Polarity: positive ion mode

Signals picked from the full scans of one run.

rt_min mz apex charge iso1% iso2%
11.02 101.010 5.1e0 - - -
11.02 146.973 3.0e0 - - -
11.03 141.959 4.0e1 - - -
11.03 112.961 1.8e1 - - -
11.03 183.982 3.0e0 - - -
11.04 469.245 1.0e1 - - -
11.04 182.188 5.1e0 - - -
11.05 154.997 1.8e1 - - -
11.05 130.009 9.1e0 - - -
11.06 506.250 7.1e0 - - -
11.07 113.965 3.5e1 - - -
11.07 111.521 2.4e1 - - -
11.07 137.968 6.1e0 - - -
11.07 149.020 5.4e0 - - -
11.07 139.469 2.0e0 - - -
11.08 112.521 1.4e1 - - -
11.08 101.072 1.2e1 - - -
11.09 479.297 3.3e1 - - -
11.09 243.884 6.1e0 - - -
11.09 112.960 9.0e0 - - -
11.09 100.012 8.1e0 - - -
11.09 171.146 3.0e0 - - -
11.11 487.249 2.2e1 - - -
11.11 138.984 6.1e0 - - -
11.12 111.983 1.6e1 - - -
11.12 139.469 2.0e0 - - -
11.13 184.988 2.1e1 - - -
11.13 199.990 4.1e0 - - -
11.14 141.959 3.7e1 - - -
11.14 128.956 3.2e1 - - -
11.14 452.248 1.4e1 - - -
11.15 102.027 4.1e0 - - -
11.15 241.890 1.7e1 - - -
11.16 632.204 1.6e1 - - -
11.16 112.088 4.1e0 - - -
11.17 167.987 4.1e0 - - -
11.18 580.290 1.5e1 - - -
11.19 100.014 1.0e1 - - -
11.20 335.257 1.6e1 - - -
11.20 139.994 3.1e1 - - -
